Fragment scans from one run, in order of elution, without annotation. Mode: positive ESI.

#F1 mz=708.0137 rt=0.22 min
strong (>30%): 320.8662 290.8474 236.9058 223.0253 206.8872 122.9247
medium (5-30%): 337.0049 288.8757 124.9238 112.8965

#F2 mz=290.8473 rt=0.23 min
strong (>30%): 122.9247
medium (5-30%): 184.0458 166.0353 147.0134 143.0208 130.0879 129.0060 126.0553 124.9218 84.0795

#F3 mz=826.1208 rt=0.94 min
strong (>30%): 622.0289 188.0710
medium (5-30%): 623.0310 205.0968
weak (<5%): 209.0781 207.0987 206.1013 189.0734 159.0944 146.0594

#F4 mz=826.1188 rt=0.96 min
strong (>30%): 622.0290 188.0715
medium (5-30%): 623.0339 205.0960
weak (<5%): 624.0416 209.0802 206.1026 189.0733

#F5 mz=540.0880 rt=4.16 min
strong (>30%): 540.0864 451.0020 246.9247
medium (5-30%): 453.0170 452.0069 297.1113 232.9445 215.1392 203.0706 72.0808

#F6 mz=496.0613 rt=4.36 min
strong (>30%): 266.0576 246.9245
medium (5-30%): 493.2411 435.0114 392.9613 267.1197 267.0609 247.9278 237.1110 209.0789

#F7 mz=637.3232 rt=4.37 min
strong (>30%): 637.3217 344.1728 343.1656
medium (5-30%): 512.2363 470.2623 469.2574 345.1765
weak (<5%): 513.2432 346.1803 333.0613

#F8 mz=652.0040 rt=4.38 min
strong (>30%): 652.0029
medium (5-30%): 436.0175 381.1920 345.1514 339.1451 333.0626 283.1151 217.0865 209.0803 193.0839

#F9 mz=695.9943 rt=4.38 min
strong (>30%): 695.9916
medium (5-30%): 606.9167 510.0769 381.1877 358.8445 311.0777 251.0921 233.0810 209.0799 72.0818

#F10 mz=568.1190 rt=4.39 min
strong (>30%): 568.1185
medium (5-30%): 323.1482 311.1427 267.1184 209.0791 203.0705 197.0764 180.1031 123.0429 100.1120

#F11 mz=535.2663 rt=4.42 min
strong (>30%): 207.0916
medium (5-30%): 517.2559 283.1652 208.0953 195.1124 177.1019
weak (<5%): 518.2590 235.0963 206.0831 180.0819

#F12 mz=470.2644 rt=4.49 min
strong (>30%): 470.2642 346.1840 345.1813
medium (5-30%): 468.3066 301.1553 267.1197 209.0799 180.1040 166.0864 110.0725

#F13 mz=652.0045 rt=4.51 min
strong (>30%): 652.0035
medium (5-30%): 504.8774 377.9728 358.8438 341.1584 340.1550 283.1197 209.0802 175.0424 72.0811

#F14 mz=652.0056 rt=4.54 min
strong (>30%): 652.0035
medium (5-30%): 562.9186 358.8435 72.0813
weak (<5%): 633.9927 589.9704 417.9122 361.9775 176.1065 131.0478

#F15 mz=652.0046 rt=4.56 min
strong (>30%): 652.0041 589.9684
medium (5-30%): 590.9717 527.2864 358.8423 173.0596 131.0489 72.0812
weak (<5%): 500.8839 145.0648

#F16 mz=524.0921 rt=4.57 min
strong (>30%): 435.0092 392.9595 266.0572 246.9241
medium (5-30%): 524.0965 436.0118 267.0607 265.0501 180.1021 72.0799

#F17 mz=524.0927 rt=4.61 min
strong (>30%): 435.0086 266.0578 246.9248
medium (5-30%): 524.0887 436.0091 392.9620 295.1487 267.1224 209.0769 123.0444

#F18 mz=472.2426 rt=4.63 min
strong (>30%): 180.1020
medium (5-30%): 347.1596 346.1489 345.1473 303.1707 267.1215 209.0794 197.0760 181.1037 123.0413

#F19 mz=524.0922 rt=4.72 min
strong (>30%): 390.9811 264.0775 246.9250
medium (5-30%): 524.0933 462.0539 435.0086 391.9855 265.0822 250.0598 249.0554

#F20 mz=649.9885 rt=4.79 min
strong (>30%): 148.0038
medium (5-30%): 649.9898 579.9859 560.9054 526.0475 391.9530 372.8227 263.1385 159.0907 72.0811

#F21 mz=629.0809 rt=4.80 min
strong (>30%): 504.0676 246.9249
medium (5-30%): 629.0806 505.0680 503.0821 317.9981 303.1710 247.9285 72.0812
weak (<5%): 594.3358

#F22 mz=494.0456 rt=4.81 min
strong (>30%): 416.3517 378.9825 246.9248 159.0436
medium (5-30%): 494.0453 450.0561 414.3363 396.3246 379.9854 250.0641

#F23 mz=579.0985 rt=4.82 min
strong (>30%): 370.9072 310.0831 290.9514 246.9254
medium (5-30%): 558.9883 479.0342 390.0406 292.0741 266.0576 264.0783

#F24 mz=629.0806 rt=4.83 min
strong (>30%): 629.0812 504.0668 303.1696 246.9251
medium (5-30%): 505.0741 503.0824 317.9979 304.1728 209.0783 72.0816

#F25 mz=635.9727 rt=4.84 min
strong (>30%): 593.3328 468.2495 344.1734
medium (5-30%): 635.9725 594.3357 469.2527 343.1651 329.1484 301.1556
weak (<5%): 345.1768

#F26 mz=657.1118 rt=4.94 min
strong (>30%): 657.1112 532.0978 100.1123
medium (5-30%): 533.1005 531.1132 101.1153
weak (<5%): 534.1043 364.0399

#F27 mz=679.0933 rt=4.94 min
strong (>30%): 679.0925 100.1123
medium (5-30%): 532.0967 148.0035 101.1161
weak (<5%): 608.0251 533.1018

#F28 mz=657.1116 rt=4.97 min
strong (>30%): 657.1112 532.0982 100.1122
medium (5-30%): 533.1013 531.1132 101.1154
weak (<5%): 534.1038 364.0406

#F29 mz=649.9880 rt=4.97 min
strong (>30%): 649.9861
medium (5-30%): 560.9039 417.9154 378.1701 372.8195 263.0695 187.0756 164.1061 72.0812
weak (<5%): 516.8785

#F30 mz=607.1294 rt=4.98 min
strong (>30%): 607.1301 180.1010 100.1123
medium (5-30%): 323.1469 303.1694 287.1369 269.1342 182.0806 169.0861 123.0418

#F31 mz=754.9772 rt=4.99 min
strong (>30%): 754.9761 629.9633 372.8213
medium (5-30%): 630.9663 628.9773 373.8250 72.0811
weak (<5%): 461.9066 187.0770

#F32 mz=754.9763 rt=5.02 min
strong (>30%): 629.9629 372.8213
medium (5-30%): 754.9745 630.9661 628.9791 373.8230 72.0812
weak (<5%): 461.9052 187.0753

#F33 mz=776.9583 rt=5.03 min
strong (>30%): 776.9579 705.8846 148.0034
medium (5-30%): 706.8871 459.2214 401.1760 385.1868 283.1121 209.0788 97.0656

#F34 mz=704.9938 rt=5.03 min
strong (>30%): 372.8220
medium (5-30%): 704.9919 703.3567 633.9080 385.1807 373.8233 244.0956 197.0780 187.0766 123.0420

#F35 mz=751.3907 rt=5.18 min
strong (>30%): 429.2019 207.0915 180.1016
medium (5-30%): 508.0988 448.2201 447.2143 430.2049 235.0992 208.0957 195.1135

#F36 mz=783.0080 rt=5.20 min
strong (>30%): 783.0073 657.9940 100.1122
medium (5-30%): 658.9972 657.0093 101.1154
weak (<5%): 659.9973 489.9360 86.0966 72.0815

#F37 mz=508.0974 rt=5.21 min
strong (>30%): 419.0132 250.0623 246.9245
medium (5-30%): 508.0959 420.0166 376.9666 251.0655 249.0556 247.9276 72.0808

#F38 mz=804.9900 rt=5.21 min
strong (>30%): 804.9868 100.1123
medium (5-30%): 101.1156
weak (<5%): 181.0842 123.0422

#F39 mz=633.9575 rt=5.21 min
strong (>30%): 372.8209
medium (5-30%): 633.9566 562.8815 544.8734 398.8377 373.8283 72.0813
weak (<5%): 331.1598 197.0784 173.0587

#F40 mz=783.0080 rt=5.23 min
strong (>30%): 783.0076 657.9943 100.1124
medium (5-30%): 658.9979 657.0080 101.1157
weak (<5%): 659.9974 489.9375

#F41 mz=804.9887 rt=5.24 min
strong (>30%): 804.9881 100.1117
medium (5-30%): 595.3510 443.2233 385.1810 335.1971 255.1164 210.1105 209.0771 197.0787

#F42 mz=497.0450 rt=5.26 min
strong (>30%): 290.9505 266.0568 246.9253
medium (5-30%): 479.0385 392.9637 310.0825 275.0712 265.0477 264.0770 247.9265

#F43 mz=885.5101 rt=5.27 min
strong (>30%): 885.5104
medium (5-30%): 883.4953 761.4283 760.4242 468.2516 343.1651
weak (<5%): 593.3376 209.0784 197.0776 123.0419

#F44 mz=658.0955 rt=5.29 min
strong (>30%): 532.0967 100.1124
medium (5-30%): 658.0942 550.1083 534.1023 533.1013 291.1702
weak (<5%): 349.2137 123.0423 101.1149

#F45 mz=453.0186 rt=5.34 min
strong (>30%): 266.0568 246.9238
medium (5-30%): 435.0061 267.0609 265.0476 247.9284 238.0630 147.0444
weak (<5%): 392.9607 123.0431

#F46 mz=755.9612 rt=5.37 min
strong (>30%): 629.9617 372.8205
medium (5-30%): 755.9581 630.9672 373.8229 237.1107 181.0848 123.0419 72.0806
weak (<5%): 179.0688

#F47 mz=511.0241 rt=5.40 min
strong (>30%): 304.9305 250.0616 246.9247
medium (5-30%): 324.0632 323.0556 322.0826 307.0614 278.0563 265.0499 263.0701

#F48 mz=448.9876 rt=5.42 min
strong (>30%): 322.0836 307.0579 276.0774 263.0709 248.0827 246.9229 235.0741 207.0888 171.0440
medium (5-30%): 123.0815

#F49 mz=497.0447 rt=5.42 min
strong (>30%): 310.0819 309.0776 290.9503 266.0573 264.0778 246.9244
medium (5-30%): 479.0326 308.1040 265.0797 209.0788

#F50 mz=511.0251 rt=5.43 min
strong (>30%): 322.0836 307.0587 304.9305 276.0774 263.0699 246.9256 235.0744
medium (5-30%): 448.9869 277.0849 248.0828

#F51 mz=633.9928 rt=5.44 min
strong (>30%): 633.9923 544.9092 375.9583 372.8210 249.0543
medium (5-30%): 545.9119 376.9622 250.0570 175.0386 72.0813

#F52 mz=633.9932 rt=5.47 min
strong (>30%): 633.9929 544.9093 375.9583 372.8207 249.0549
medium (5-30%): 545.9111 376.9626 250.0578 175.0379 72.0809

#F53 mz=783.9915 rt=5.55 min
strong (>30%): 783.9902 658.9951 657.9925 100.1121
medium (5-30%): 676.0037
weak (<5%): 677.0084 660.0005 123.0418

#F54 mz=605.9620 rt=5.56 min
strong (>30%): 562.9190 372.8210
medium (5-30%): 563.9236 373.8272 255.1192 217.0860 197.0763 181.0855 137.0567 123.0414

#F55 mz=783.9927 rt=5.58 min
strong (>30%): 783.9924 657.9937
medium (5-30%): 658.9980 123.0412 100.1122
weak (<5%): 676.0038 659.9960 596.3510 209.0820 197.0761

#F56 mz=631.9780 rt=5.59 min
strong (>30%): 372.8197
medium (5-30%): 631.9786 544.9141 329.1584 211.0932 209.0788 195.1008 181.0839 137.0578 123.0420

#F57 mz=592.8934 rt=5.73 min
strong (>30%): 372.8202
medium (5-30%): 470.2640 373.8212 345.1793 255.1204 209.0782 197.0778 180.1023 123.0407
weak (<5%): 97.0666

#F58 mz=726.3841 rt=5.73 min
strong (>30%): 726.3837 601.3021 599.2878 541.2804
medium (5-30%): 666.3582 416.1966 237.1135 209.0786 195.0971 123.0416

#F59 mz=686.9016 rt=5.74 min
strong (>30%): 372.8206
medium (5-30%): 668.8918 588.9334 496.8033 375.9588 373.9807 373.0389 247.0754 131.0493 123.0414

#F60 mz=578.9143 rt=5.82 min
strong (>30%): 391.9533 372.8211 265.0491
medium (5-30%): 560.9030 392.9559 390.9458 373.8237 266.0528 147.0434
weak (<5%): 237.0537

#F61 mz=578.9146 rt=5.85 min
strong (>30%): 391.9539 372.8210 265.0496
medium (5-30%): 560.9038 392.9581 390.9469 373.8242 266.0521 237.0540 147.0440

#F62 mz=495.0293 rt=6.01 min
strong (>30%): 304.9301 262.0622 246.9250
medium (5-30%): 477.0184 308.0678 305.9331 263.0685 249.0541 234.0673 221.0602

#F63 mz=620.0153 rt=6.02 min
strong (>30%): 540.0056 477.9888
medium (5-30%): 620.0135 558.0161 475.9929 455.9872 415.9713 413.9770 393.9703 331.9541

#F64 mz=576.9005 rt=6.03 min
strong (>30%): 391.9542 372.8207 265.0489 263.0709
medium (5-30%): 560.9022 516.8746 390.9475 389.9749 266.0520 181.0842

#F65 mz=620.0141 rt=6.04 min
strong (>30%): 558.0166 540.0059 477.9886
medium (5-30%): 620.0148 475.9937 455.9876 415.9722 413.9763 393.9704 331.9530

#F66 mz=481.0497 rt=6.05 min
strong (>30%): 290.9508 250.0625 246.9250
medium (5-30%): 463.0382 294.0887 293.0814 251.0670 248.0830 247.9288 171.0799

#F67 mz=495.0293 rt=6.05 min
strong (>30%): 304.9300 246.9254
medium (5-30%): 477.0186 309.0707 308.0672 263.0686 262.0625 249.0546 234.0680 221.0607

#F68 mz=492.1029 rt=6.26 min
strong (>30%): 421.0294 246.9246
medium (5-30%): 492.1025 422.0307 201.0909 193.0845 165.0914 159.0442 123.0813 109.0638

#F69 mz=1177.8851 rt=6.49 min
strong (>30%): 357.2784
medium (5-30%): 786.5950 785.5911 376.2921 375.2882 359.2829 358.2819
weak (<5%): 767.5842 340.2695 339.2679

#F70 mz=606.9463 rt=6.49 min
strong (>30%): 375.9586 372.8212 249.0542
medium (5-30%): 588.9346 544.9077 416.8452 373.9791 373.8236 250.0584 247.0754

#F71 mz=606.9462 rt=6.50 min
strong (>30%): 375.9589 372.8212 249.0549
medium (5-30%): 588.9352 544.9091 416.8462 373.9793 373.8244 250.0586 247.0761

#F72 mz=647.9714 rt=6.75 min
strong (>30%): 562.9189 372.8214
medium (5-30%): 563.9252 373.8267 329.1576 217.0853 197.0775 195.1006 123.0408 86.0602

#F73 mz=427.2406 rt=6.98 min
strong (>30%): 427.2444 325.1771
medium (5-30%): 326.1796
weak (<5%): 327.1879 295.1271 177.1285 149.0967 123.0805

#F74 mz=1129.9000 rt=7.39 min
strong (>30%): 359.2944
medium (5-30%): 360.2976 341.2836
weak (<5%): 361.3007 342.2871 323.2732 195.1381 177.1640 169.1226 149.1328

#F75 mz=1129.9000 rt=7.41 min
strong (>30%): 359.2940
medium (5-30%): 360.2982 341.2840
weak (<5%): 361.3009 342.2868 323.2727 245.2269 223.1694 209.1537 195.1377

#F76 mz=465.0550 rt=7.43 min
strong (>30%): 246.9243
medium (5-30%): 465.0540 421.0264 290.9508 247.9297 201.0904 159.0450
weak (<5%): 193.0836 131.0489 123.0794

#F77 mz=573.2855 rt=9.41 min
strong (>30%): 329.1567 313.1617 311.1479 255.1207 209.0794 197.0796 195.0995 181.0834 137.0577 123.0426

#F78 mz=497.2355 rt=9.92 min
strong (>30%): 160.0758
medium (5-30%): 237.1116 209.0783 195.0997 193.0841 181.0829 161.0811 137.0573 123.0808 123.0413

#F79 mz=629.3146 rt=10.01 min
strong (>30%): 329.1568 313.1636 309.1294 255.1189 209.0791 197.0791 195.0994 181.0836 137.0584 123.0417

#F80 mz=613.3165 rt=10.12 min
strong (>30%): 341.1544 329.1575 295.1526 255.1208 237.1100 209.0781 181.0840 137.0575 123.0798 123.0420

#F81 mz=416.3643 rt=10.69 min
strong (>30%): 416.3642 151.0755 150.0679
medium (5-30%): 191.1072 177.0915 152.0806 123.0803 122.0730
weak (<5%): 163.0757 135.0796

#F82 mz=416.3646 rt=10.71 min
strong (>30%): 416.3642 151.0753 150.0679
medium (5-30%): 191.1070 177.0901 152.0805 123.0806
weak (<5%): 205.1237 164.0823 122.0731

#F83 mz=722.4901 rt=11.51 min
strong (>30%): 663.4526 608.3939 607.3905 552.3323 551.3284 495.2664
medium (5-30%): 685.4368 664.4578 496.2693 439.2033

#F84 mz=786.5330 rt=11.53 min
strong (>30%): 663.4534 607.3898 551.3288 124.0869
medium (5-30%): 664.4541 608.3929 552.3315 496.2693 495.2661 125.0909

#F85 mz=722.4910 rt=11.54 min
strong (>30%): 664.4559 663.4537 608.3947 607.3904 552.3328 551.3276 495.2662
medium (5-30%): 685.4354 496.2687 439.2028

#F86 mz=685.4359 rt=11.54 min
strong (>30%): 685.4347
weak (<5%): 329.1541 255.1204 237.1084 197.0781 183.0649 181.0835 137.0579 123.0801 123.0412

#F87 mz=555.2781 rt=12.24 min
strong (>30%): 313.1622 295.1501 255.1196 237.1116 209.0781 197.0787 195.1002 181.0834 137.0572 123.0422

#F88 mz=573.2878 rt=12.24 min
strong (>30%): 573.2887 329.1561 313.1633 255.1205 197.0778 195.0993 183.0627 181.0831 123.0426
medium (5-30%): 123.0799

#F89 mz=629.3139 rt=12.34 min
strong (>30%): 329.1567 313.1617 255.1225 209.0774 181.0835 137.0578 123.0413
medium (5-30%): 323.1438 311.1477 197.0775

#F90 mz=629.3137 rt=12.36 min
strong (>30%): 329.1570 313.1631 255.1194 237.1098 209.0807 197.0772 181.0830 123.0419
medium (5-30%): 323.1479 137.0581

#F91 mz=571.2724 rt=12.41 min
strong (>30%): 329.1595 313.1621 295.1521 255.1205 237.1086 209.0784 197.0791 195.0996 181.0839 123.0421

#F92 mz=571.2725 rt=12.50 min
strong (>30%): 329.1585 313.1618 309.1687 267.1211 209.0788 197.0774 195.0993 181.0829 137.0570 123.0421

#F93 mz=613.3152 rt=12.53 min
strong (>30%): 329.1565 325.1609 313.1615 295.1539 255.1223 237.1075 209.0762 181.0824 137.0582 123.0412

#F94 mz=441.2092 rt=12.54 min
strong (>30%): 255.1199 237.1091 235.1335 223.0941 209.0801 197.0785 193.0838 183.0622 181.0841 123.0426

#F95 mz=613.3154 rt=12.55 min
strong (>30%): 329.1584 313.1641 311.1449 295.1501 255.1217 237.1097 209.0779 197.0798 181.0837 123.0418

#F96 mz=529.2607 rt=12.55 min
strong (>30%): 329.1581 267.1217 255.1188 223.0950 209.0783 197.0796 195.0988 181.0836 137.0564 123.0428

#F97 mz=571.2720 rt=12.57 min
strong (>30%): 329.1558 311.1453 255.1203 237.1101 223.0948 209.0787 197.0777 195.1000 181.0839 123.0419

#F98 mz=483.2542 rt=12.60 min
strong (>30%): 295.1527 277.1388 255.1197 237.1089 235.1303 223.0940 209.0781 197.0788 181.0834 123.0415

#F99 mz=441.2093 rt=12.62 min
strong (>30%): 255.1207 237.1104 223.0953 209.0787 197.0766 183.0645 181.0842 177.0890 137.0582 123.0415

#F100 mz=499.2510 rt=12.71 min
strong (>30%): 295.1519 255.1208 237.1096 235.1294 223.0943 209.0792 197.0794 195.0986 181.0840 123.0421

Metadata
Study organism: Homo sapiens
Mass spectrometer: maXis
Run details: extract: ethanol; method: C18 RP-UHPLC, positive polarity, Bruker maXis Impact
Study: CIAO C18-LC-MS/MS Positive Polarity
